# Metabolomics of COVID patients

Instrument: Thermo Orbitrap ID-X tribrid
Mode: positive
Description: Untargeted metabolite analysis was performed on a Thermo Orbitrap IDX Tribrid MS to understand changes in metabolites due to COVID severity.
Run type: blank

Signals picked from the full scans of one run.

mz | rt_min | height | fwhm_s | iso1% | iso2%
131.9615 | 4.38 | 8.4e5 | 41 | - | -
102.9479 | 4.38 | 5.9e5 | 13 | - | -
103.9558 | 4.39 | 7.2e5 | 5 | - | -
141.0027 | 4.39 | 4.2e5 | 2 | - | -
172.9924 | 4.39 | 1.8e5 | 2 | - | -
104.9636 | 4.40 | 3.4e6 | 2 | - | -
120.9795 | 4.40 | 4.8e5 | 9 | - | -
163.9729 | 4.40 | 1.6e5 | 7 | - | -
89.9613 | 4.40 | 5.5e5 | 3 | - | -
79.0215 | 4.42 | 4.5e5 | 2 | - | -
116.9483 | 4.43 | 5.8e5 | 9 | - | -
74.0967 | 4.43 | 4.6e5 | 6 | - | -
88.0760 | 4.43 | 4.2e5 | 8 | 7 | -
163.9726 | 4.43 | 1.7e5 | 5 | - | -
141.0027 | 4.44 | 4.3e5 | 3 | - | -
172.9925 | 4.44 | 1.5e5 | 2 | - | -
104.9484 | 4.44 | 9.1e5 | 2 | - | -
79.0215 | 4.46 | 4.3e5 | 4 | - | -
106.9640 | 4.47 | 1.1e6 | 10 | - | -
159.0133 | 4.47 | 1.6e6 | 23 | - | -
152.9693 | 4.47 | 8.6e5 | 4 | - | -
134.9966 | 4.47 | 3.7e5 | 2 | - | -
76.9535 | 4.47 | 3.1e5 | 2 | - | -
148.9759 | 4.47 | 2.4e5 | 8 | - | -
106.9438 | 4.49 | 3.5e5 | 10 | - | -
104.9484 | 4.49 | 9.5e5 | 7 | - | -
108.9594 | 4.49 | 4.5e5 | 10 | - | -
172.9925 | 4.49 | 1.6e5 | 4 | - | -
74.0967 | 4.50 | 4.0e5 | 3 | 6 | -
106.9640 | 4.52 | 1.2e6 | 4 | - | -
88.9687 | 4.52 | 9.0e5 | 10 | 2 | -
103.9558 | 4.52 | 7.2e5 | 7 | - | -
134.9966 | 4.52 | 3.8e5 | 2 | - | -
163.9729 | 4.52 | 1.5e5 | 7 | - | -
70.9807 | 4.53 | 3.1e5 | 5 | - | -
76.9535 | 4.53 | 2.8e5 | 4 | - | -
104.9636 | 4.53 | 3.5e6 | 8 | - | -
108.9594 | 4.53 | 4.3e5 | 2 | - | -
148.9759 | 4.53 | 2.1e5 | 3 | - | -
172.9925 | 4.53 | 1.5e5 | 3 | - | -
89.9613 | 4.54 | 6.0e5 | 9 | - | -
88.0760 | 4.54 | 3.8e5 | 6 | - | -
152.9693 | 4.55 | 8.8e5 | 3 | - | -
116.9483 | 4.56 | 6.0e5 | 5 | - | -
79.0215 | 4.56 | 4.1e5 | 4 | - | -
88.9687 | 4.57 | 9.4e5 | 3 | - | -
103.9557 | 4.57 | 7.2e5 | 2 | - | -
72.9374 | 4.57 | 5.3e5 | 2 | - | -
141.0027 | 4.57 | 4.1e5 | 7 | - | -
104.9636 | 4.57 | 3.5e6 | 8 | - | -
117.9714 | 4.57 | 9.3e5 | 8 | - | -
134.9966 | 4.57 | 3.3e5 | 3 | - | -
172.0327 | 4.57 | 1.4e5 | 342 | - | -
132.9585 | 4.58 | 2.0e6 | 18 | - | -
152.9693 | 4.58 | 8.4e5 | 2 | - | -
102.9479 | 4.58 | 6.2e5 | 11 | - | -
106.9438 | 4.58 | 3.5e5 | 5 | - | -
101.0086 | 4.59 | 6.0e5 | 17 | - | -
134.9966 | 4.59 | 3.3e5 | 3 | - | -
148.9759 | 4.60 | 2.1e5 | 5 | - | -
90.9480 | 4.61 | 9.9e5 | 9 | - | -
102.9480 | 4.61 | 5.7e5 | 3 | - | -
161.9816 | 4.62 | 1.3e6 | 15 | - | -
119.0857 | 4.62 | 7.5e5 | 10 | - | -
88.0760 | 4.62 | 3.7e5 | 2 | - | -
88.9687 | 4.63 | 9.8e5 | 4 | - | -
103.9558 | 4.63 | 7.3e5 | 6 | - | -
122.9750 | 4.63 | 2.0e5 | 31 | - | -
152.9693 | 4.65 | 9.1e5 | 6 | - | -
76.9535 | 4.65 | 3.0e5 | 8 | - | -
134.9966 | 4.65 | 3.2e5 | 3 | - | -
163.9727 | 4.65 | 1.7e5 | 6 | - | -
149.0234 | 4.66 | 1.4e6 | 21 | - | -
141.0027 | 4.66 | 4.3e5 | 5 | - | -
104.9484 | 4.67 | 1.0e6 | 11 | - | -
118.9429 | 4.67 | 6.9e5 | 26 | - | -
72.9374 | 4.67 | 6.4e5 | 13 | - | -
89.9613 | 4.67 | 6.1e5 | 8 | - | -
120.9798 | 4.67 | 5.0e5 | 2 | - | -
261.1311 | 4.67 | 2.7e5 | 4 | - | -
88.0759 | 4.69 | 4.0e5 | 6 | - | -
74.0967 | 4.69 | 3.9e5 | 3 | - | -
134.9966 | 4.70 | 3.7e5 | 2 | - | -
141.0027 | 4.71 | 4.1e5 | 2 | - | -
70.9807 | 4.71 | 3.4e5 | 3 | - | -
114.0915 | 4.71 | 3.1e5 | 8 | - | -
116.9483 | 4.72 | 6.9e5 | 3 | - | -
89.9613 | 4.72 | 6.1e5 | 2 | - | -
73.9452 | 4.72 | 2.3e5 | 8 | - | -
106.9640 | 4.73 | 1.2e6 | 3 | - | -
88.9687 | 4.73 | 1.1e6 | 9 | - | -
134.9966 | 4.73 | 3.7e5 | 4 | - | -
161.9815 | 4.73 | 1.3e6 | 8 | - | -
90.9480 | 4.73 | 8.9e5 | 9 | - | -
116.9483 | 4.73 | 7.2e5 | 2 | - | -
107.9718 | 4.73 | 2.9e5 | 110 | - | -
104.9636 | 4.74 | 3.4e6 | 5 | - | -
117.9714 | 4.74 | 9.1e5 | 8 | - | -
70.9807 | 4.74 | 3.7e5 | 2 | - | -
115.0756 | 4.74 | 2.8e5 | 6 | - | -
152.9693 | 4.75 | 9.4e5 | 5 | - | -
141.0027 | 4.75 | 3.9e5 | 4 | - | -
89.9613 | 4.75 | 6.2e5 | 3 | - | -
103.9558 | 4.76 | 7.3e5 | 6 | - | -
120.9798 | 4.77 | 5.0e5 | 2 | - | -
74.0967 | 4.77 | 4.0e5 | 5 | - | -
148.9759 | 4.77 | 2.4e5 | 11 | - | -
106.9640 | 4.78 | 1.3e6 | 4 | - | -
166.9850 | 4.78 | 1.1e6 | 46 | - | -
102.9479 | 4.79 | 5.7e5 | 10 | - | -
70.9807 | 4.79 | 3.7e5 | 4 | - | -
103.9558 | 4.79 | 6.6e5 | 2 | - | -
104.9636 | 4.81 | 3.4e6 | 3 | - | -
101.0086 | 4.81 | 6.5e5 | 5 | - | -
164.9801 | 4.81 | 6.5e5 | 54 | - | -
119.9870 | 4.81 | 3.0e5 | 32 | - | -
122.9750 | 4.81 | 2.0e5 | 4 | - | -
163.9728 | 4.81 | 1.6e5 | 7 | - | -
132.9585 | 4.82 | 2.0e6 | 12 | - | -
159.0133 | 4.82 | 1.5e6 | 18 | - | -
133.9663 | 4.82 | 1.4e6 | 27 | - | -
161.9815 | 4.82 | 1.2e6 | 2 | - | -
88.9687 | 4.82 | 1.1e6 | 6 | - | -
116.9483 | 4.82 | 7.1e5 | 6 | - | -
89.9613 | 4.82 | 6.8e5 | 8 | - | -
79.0215 | 4.82 | 3.8e5 | 2 | - | -
76.9535 | 4.82 | 3.2e5 | 3 | - | -
103.9558 | 4.83 | 7.2e5 | 2 | - | -
108.9594 | 4.83 | 5.1e5 | 18 | - | -
141.0027 | 4.83 | 4.0e5 | 5 | - | -
203.0593 | 4.83 | 2.0e5 | 4 | - | -
101.0086 | 4.84 | 6.2e5 | 2 | - | -
134.9966 | 4.84 | 3.7e5 | 3 | - | -
141.0888 | 4.84 | 1.9e5 | 4 | - | -
106.9640 | 4.85 | 1.2e6 | 3 | - | -
104.9484 | 4.85 | 1.1e6 | 12 | - | -
72.9374 | 4.85 | 5.4e5 | 15 | - | -
73.9452 | 4.85 | 2.1e5 | 91 | - | -
79.0215 | 4.85 | 3.8e5 | 5 | - | -
119.0857 | 4.86 | 7.2e5 | 8 | - | -
108.9594 | 4.87 | 4.8e5 | 3 | - | -
74.0967 | 4.87 | 3.9e5 | 6 | - | -
88.0760 | 4.87 | 3.7e5 | 5 | - | -
70.9807 | 4.87 | 3.5e5 | 2 | - | -
76.9535 | 4.87 | 3.2e5 | 13 | - | -
163.9800 | 4.87 | 1.9e5 | 9 | - | -
152.9693 | 4.88 | 9.5e5 | 7 | - | -
116.9483 | 4.88 | 7.2e5 | 6 | - | -
103.9558 | 4.88 | 6.8e5 | 2 | - | -
104.9636 | 4.89 | 3.3e6 | 3 | - | -
106.9640 | 4.89 | 1.2e6 | 2 | - | -
101.0086 | 4.90 | 6.3e5 | 3 | - | -
103.9557 | 4.91 | 6.6e5 | 2 | - | -
148.9759 | 4.91 | 2.2e5 | 5 | - | -
122.9750 | 4.91 | 2.1e5 | 7 | - | -
163.9727 | 4.91 | 1.4e5 | 4 | - | -
102.9683 | 4.92 | 2.4e5 | 415 | - | -
117.9714 | 4.92 | 9.5e5 | 12 | - | -
131.9615 | 4.92 | 7.7e5 | 2 | - | -
106.9640 | 4.94 | 1.3e6 | 5 | - | -
141.0027 | 4.94 | 3.9e5 | 2 | - | -
88.0759 | 4.95 | 3.7e5 | 4 | - | -
161.9815 | 4.96 | 1.2e6 | 13 | - | -
90.9480 | 4.96 | 8.7e5 | 6 | - | -
101.0086 | 4.96 | 6.6e5 | 4 | - | -
134.9966 | 4.96 | 3.7e5 | 5 | - | -
70.9807 | 4.96 | 3.8e5 | 5 | - | -
148.9758 | 4.97 | 2.1e5 | 4 | - | -
104.9636 | 5.00 | 3.3e6 | 2 | - | -
152.9693 | 5.00 | 9.4e5 | 10 | - | -
131.9615 | 5.00 | 8.5e5 | 11 | - | -
74.0967 | 5.00 | 4.1e5 | 5 | - | -
141.0027 | 5.00 | 3.9e5 | 3 | - | -
88.0760 | 5.00 | 3.6e5 | 8 | - | -
122.9750 | 5.00 | 2.2e5 | 4 | - | -
104.9484 | 5.01 | 9.8e5 | 3 | - | -
70.9807 | 5.01 | 4.0e5 | 3 | - | -
134.9966 | 5.01 | 3.7e5 | 4 | - | -
173.0290 | 5.02 | 1.5e6 | 160 | - | -
116.9483 | 5.02 | 7.7e5 | 4 | - | -
132.9585 | 5.03 | 2.1e6 | 6 | - | -
120.9795 | 5.03 | 6.3e5 | 10 | - | -
148.9759 | 5.03 | 2.2e5 | 11 | - | -
104.9636 | 5.04 | 3.3e6 | 2 | - | -
163.9727 | 5.04 | 1.8e5 | 4 | - | -
106.9640 | 5.04 | 1.3e6 | 2 | - | -
161.9815 | 5.05 | 1.3e6 | 3 | - | -
72.9374 | 5.06 | 5.0e5 | 2 | - | -
133.9663 | 5.07 | 1.4e6 | 31 | - | -
101.0086 | 5.07 | 6.9e5 | 4 | - | -
89.9613 | 5.07 | 6.2e5 | 14 | - | -
79.0215 | 5.07 | 4.5e5 | 10 | - | -
74.0967 | 5.07 | 3.9e5 | 10 | - | -
134.9966 | 5.07 | 3.4e5 | 2 | - | -
117.9714 | 5.08 | 9.0e5 | 6 | - | -
70.9807 | 5.08 | 4.1e5 | 5 | - | -
163.9727 | 5.08 | 1.6e5 | 17 | - | -
116.9483 | 5.08 | 8.3e5 | 2 | - | -
132.9585 | 5.09 | 2.1e6 | 5 | - | -
159.0133 | 5.09 | 1.3e6 | 15 | - | -
163.9797 | 5.10 | 2.9e5 | 5 | - | -
88.9687 | 5.11 | 1.1e6 | 3 | - | -
122.9750 | 5.11 | 2.4e5 | 6 | - | -
119.0857 | 5.12 | 7.0e5 | 17 | - | -
104.9636 | 5.12 | 3.4e6 | 2 | - | -
116.9483 | 5.12 | 7.7e5 | 2 | - | -
131.9615 | 5.13 | 8.7e5 | 10 | - | -
101.0086 | 5.13 | 6.9e5 | 4 | - | -
119.9870 | 5.13 | 3.1e5 | 23 | - | -
120.9795 | 5.14 | 6.9e5 | 5 | - | -
141.0027 | 5.14 | 3.9e5 | 4 | - | -
89.9613 | 5.16 | 5.8e5 | 2 | - | -
88.9687 | 5.16 | 1.2e6 | 4 | 3 | -
79.0215 | 5.16 | 4.2e5 | 3 | - | -
106.9640 | 5.17 | 1.4e6 | 8 | - | -
104.9484 | 5.17 | 1.1e6 | 4 | - | -
117.9714 | 5.17 | 9.5e5 | 6 | - | -
103.9557 | 5.17 | 7.5e5 | 4 | - | -
102.9479 | 5.17 | 6.3e5 | 49 | - | -
108.9594 | 5.17 | 5.4e5 | 18 | - | -
70.9807 | 5.17 | 4.5e5 | 4 | - | -
122.9750 | 5.17 | 2.6e5 | 4 | - | -
148.9758 | 5.18 | 1.9e5 | 2 | - | -
109.9672 | 5.18 | 1.4e5 | 276 | - | -
141.0027 | 5.19 | 3.3e5 | 2 | - | -
191.9829 | 5.19 | 1.9e5 | 306 | - | -
76.9535 | 5.20 | 2.9e5 | 5 | - | -
104.9636 | 5.20 | 3.5e6 | 2 | - | -
163.9726 | 5.20 | 1.5e5 | 7 | - | -
104.9483 | 5.21 | 9.8e5 | 3 | - | -
101.0086 | 5.21 | 7.1e5 | 3 | - | -
134.9966 | 5.21 | 3.8e5 | 9 | - | -
108.9594 | 5.22 | 5.3e5 | 8 | - | -
74.0967 | 5.22 | 4.0e5 | 2 | - | -
76.9535 | 5.22 | 2.8e5 | 4 | - | -
122.9750 | 5.22 | 2.2e5 | 3 | - | -
152.9693 | 5.23 | 9.8e5 | 10 | - | -
70.9807 | 5.23 | 4.1e5 | 3 | - | -
104.9636 | 5.24 | 3.5e6 | 4 | - | -
116.9483 | 5.24 | 7.3e5 | 2 | - | -
89.9613 | 5.24 | 6.3e5 | 2 | - | -
117.9714 | 5.25 | 9.1e5 | 2 | 4 | -
103.9557 | 5.25 | 6.2e5 | 4 | - | -
72.9374 | 5.25 | 5.7e5 | 13 | - | -
141.0027 | 5.25 | 3.6e5 | 3 | - | -
107.9718 | 5.25 | 3.3e5 | 18 | - | -
104.9483 | 5.25 | 1.1e6 | 1 | - | -
119.0857 | 5.25 | 6.7e5 | 13 | - | -
134.9966 | 5.26 | 3.6e5 | 5 | - | -
74.0967 | 5.27 | 3.6e5 | 3 | 6 | -
104.9484 | 5.28 | 1.1e6 | 4 | - | -
163.9817 | 5.28 | 1.8e5 | 4 | - | -
132.9584 | 5.29 | 2.0e6 | 2 | - | -
122.9750 | 5.29 | 2.9e5 | 4 | - | -
104.9484 | 5.30 | 9.8e5 | 1 | - | -
132.9584 | 5.31 | 2.2e6 | 4 | - | -
88.9687 | 5.31 | 1.3e6 | 9 | - | -
70.9807 | 5.31 | 4.5e5 | 5 | - | -
79.0215 | 5.31 | 3.8e5 | 8 | - | -
117.9714 | 5.31 | 1.0e6 | 12 | - | -
103.9557 | 5.31 | 6.4e5 | 2 | - | -
163.9726 | 5.31 | 1.5e5 | 4 | - | -
131.9615 | 5.32 | 9.0e5 | 14 | - | -
89.9613 | 5.33 | 6.5e5 | 4 | - | -
79.0215 | 5.33 | 4.2e5 | 8 | - | -
88.0759 | 5.33 | 3.4e5 | 4 | - | -
104.9636 | 5.34 | 3.2e6 | 3 | - | -
90.9480 | 5.34 | 8.2e5 | 9 | - | -
181.9874 | 5.35 | 7.1e5 | 194 | - | -
116.9483 | 5.36 | 8.8e5 | 7 | 2 | -
122.9750 | 5.36 | 2.6e5 | 5 | - | -
106.9640 | 5.37 | 1.5e6 | 11 | - | -
88.9687 | 5.37 | 1.2e6 | 5 | - | -
101.0086 | 5.37 | 7.6e5 | 7 | - | -
108.9594 | 5.37 | 5.7e5 | 9 | - | -
106.9438 | 5.37 | 4.2e5 | 60 | - | -
74.0967 | 5.37 | 4.1e5 | 2 | - | -
91.0392 | 5.37 | 1.5e5 | 353 | - | -
130.9654 | 5.38 | 9.0e5 | 147 | - | -
89.9613 | 5.38 | 6.5e5 | 2 | - | -
116.9484 | 5.38 | 8.0e5 | 3 | - | -
161.9815 | 5.39 | 1.4e6 | 21 | - | -
104.9484 | 5.39 | 1.1e6 | 3 | - | -
103.9558 | 5.39 | 6.7e5 | 7 | - | -
70.9807 | 5.39 | 4.5e5 | 4 | - | -
74.0967 | 5.39 | 4.2e5 | 7 | - | -
88.0760 | 5.39 | 3.5e5 | 2 | - | -
120.9795 | 5.40 | 8.0e5 | 3 | - | -
163.9728 | 5.40 | 1.6e5 | 8 | - | -
104.9636 | 5.42 | 3.1e6 | 2 | - | -
89.9613 | 5.42 | 6.5e5 | 6 | - | -
191.9719 | 5.42 | 3.3e5 | 461 | - | -
116.9483 | 5.43 | 8.0e5 | 2 | - | -
141.0027 | 5.44 | 3.7e5 | 14 | - | -
122.9750 | 5.44 | 2.9e5 | 2 | - | -
104.9636 | 5.45 | 3.4e6 | 3 | - | -
161.9815 | 5.45 | 1.3e6 | 15 | - | -
149.0234 | 5.46 | 1.4e6 | 43 | - | -
152.9693 | 5.46 | 1.1e6 | 9 | - | -
101.0086 | 5.46 | 8.0e5 | 9 | - | -
88.0759 | 5.46 | 3.7e5 | 7 | - | -
119.9870 | 5.46 | 3.5e5 | 12 | - | -
76.9534 | 5.46 | 3.0e5 | 4 | - | -
163.9727 | 5.46 | 2.1e5 | 7 | - | -
122.9750 | 5.47 | 2.9e5 | 3 | - | -
148.9758 | 5.48 | 1.8e5 | 4 | - | -
89.9612 | 5.48 | 6.0e5 | 2 | - | -
132.9584 | 5.50 | 2.2e6 | 4 | - | -
152.9693 | 5.50 | 9.6e5 | 5 | - | -
116.9483 | 5.50 | 8.8e5 | 4 | - | -
103.9558 | 5.50 | 6.7e5 | 11 | - | -
72.9374 | 5.50 | 4.5e5 | 2 | - | -
104.9484 | 5.51 | 1.0e6 | 9 | - | -
106.9640 | 5.52 | 1.5e6 | 6 | - | -
122.9750 | 5.52 | 2.8e5 | 4 | - | -
163.9809 | 5.52 | 2.1e5 | 26 | - | -
88.9687 | 5.52 | 1.2e6 | 3 | - | -
119.0857 | 5.53 | 7.3e5 | 10 | - | -
148.9758 | 5.53 | 1.8e5 | 4 | - | -
74.0967 | 5.54 | 3.7e5 | 6 | - | -
88.0759 | 5.54 | 3.5e5 | 3 | - | -
120.9795 | 5.55 | 9.0e5 | 6 | - | -
116.9483 | 5.55 | 8.6e5 | 2 | - | -
101.0086 | 5.55 | 7.6e5 | 2 | - | -
89.9613 | 5.55 | 7.1e5 | 10 | - | -
70.9807 | 5.55 | 5.4e5 | 10 | - | -
163.9818 | 5.55 | 1.9e5 | 2 | - | -
141.0027 | 5.58 | 3.6e5 | 2 | - | -
132.9585 | 5.59 | 2.2e6 | 8 | - | -
106.9640 | 5.59 | 1.5e6 | 3 | - | -
88.9687 | 5.59 | 1.3e6 | 5 | - | -
72.9374 | 5.59 | 4.5e5 | 5 | - | -
76.9535 | 5.59 | 3.0e5 | 10 | - | -
122.9750 | 5.59 | 2.9e5 | 4 | - | -
133.9663 | 5.59 | 1.4e6 | 19 | - | -
116.9484 | 5.59 | 8.8e5 | 2 | - | -
104.9636 | 5.60 | 3.5e6 | 2 | - | -
79.0215 | 5.60 | 3.7e5 | 4 | - | -
104.9484 | 5.61 | 1.1e6 | 4 | - | -
107.9718 | 5.63 | 3.2e5 | 27 | - | -
149.9611 | 5.64 | 3.4e6 | 31 | - | -
148.9759 | 5.64 | 1.8e5 | 5 | - | -
163.9727 | 5.64 | 1.7e5 | 7 | - | -
141.0027 | 5.65 | 3.8e5 | 4 | - | -
104.9484 | 5.65 | 1.1e6 | 8 | - | -
117.9714 | 5.65 | 9.4e5 | 16 | - | -
119.0857 | 5.65 | 6.4e5 | 9 | - | -
234.8842 | 5.65 | 2.0e5 | 321 | - | -
88.9687 | 5.66 | 1.3e6 | 4 | - | -
131.9615 | 5.66 | 9.1e5 | 13 | - | -
108.9594 | 5.66 | 6.0e5 | 17 | - | -
148.9758 | 5.67 | 1.6e5 | 2 | - | -
104.9636 | 5.67 | 3.5e6 | 3 | - | -
76.9534 | 5.67 | 3.0e5 | 3 | - | -
141.0027 | 5.68 | 3.5e5 | 2 | - | -
106.9640 | 5.69 | 1.5e6 | 4 | - | -
120.9795 | 5.69 | 9.5e5 | 11 | - | -
103.9558 | 5.69 | 7.0e5 | 2 | - | -
122.9750 | 5.69 | 3.2e5 | 5 | - | -
116.9483 | 5.70 | 8.7e5 | 5 | - | -
74.0967 | 5.70 | 3.9e5 | 2 | - | -
88.0759 | 5.70 | 3.7e5 | 9 | - | -
148.9758 | 5.70 | 1.9e5 | 2 | - | -
132.9585 | 5.71 | 2.2e6 | 5 | - | -
154.9648 | 5.71 | 4.0e5 | 188 | - | -
116.9596 | 5.71 | 3.5e5 | 101 | - | -
122.9750 | 5.71 | 3.4e5 | 2 | - | -
106.9640 | 5.73 | 1.6e6 | 5 | - | -
103.9557 | 5.73 | 6.1e5 | 2 | - | -
72.9374 | 5.73 | 3.9e5 | 2 | - | -
84.9611 | 5.73 | 2.1e5 | 8 | - | -
122.9750 | 5.74 | 3.1e5 | 3 | - | -
104.9636 | 5.75 | 3.1e6 | 2 | - | -
163.9729 | 5.75 | 1.6e5 | 8 | - | -
134.9966 | 5.75 | 4.4e5 | 25 | - | -
163.9800 | 5.76 | 2.3e5 | 3 | - | -
149.0234 | 5.77 | 1.4e6 | 37 | - | -
104.9484 | 5.77 | 1.2e6 | 3 | - | -
101.0086 | 5.77 | 9.2e5 | 13 | - | -
103.9557 | 5.77 | 6.9e5 | 6 | - | -
164.9801 | 5.77 | 6.9e5 | 56 | - | -
72.9374 | 5.77 | 3.9e5 | 2 | - | -
74.0967 | 5.77 | 3.5e5 | 4 | - | -
141.0027 | 5.77 | 3.5e5 | 8 | - | -
76.9534 | 5.77 | 3.1e5 | 14 | - | -
123.0034 | 5.77 | 2.7e5 | 155 | - | -
152.9693 | 5.77 | 1.0e6 | 9 | - | -
144.9810 | 5.77 | 1.5e5 | 63 | - | -
161.9815 | 5.78 | 1.2e6 | 3 | - | -
163.9728 | 5.78 | 1.6e5 | 10 | - | -
88.9687 | 5.80 | 1.2e6 | 3 | - | -
104.9483 | 5.80 | 1.1e6 | 2 | - | -
72.9374 | 5.80 | 4.2e5 | 10 | - | -
117.9714 | 5.81 | 9.5e5 | 7 | 3 | -
89.9613 | 5.81 | 7.2e5 | 6 | - | -
106.9438 | 5.81 | 4.6e5 | 32 | - | -
70.9807 | 5.81 | 4.5e5 | 2 | - | -
132.9584 | 5.81 | 2.2e6 | 6 | - | -
106.9640 | 5.81 | 1.5e6 | 4 | - | -
108.9594 | 5.81 | 5.5e5 | 2 | - | -
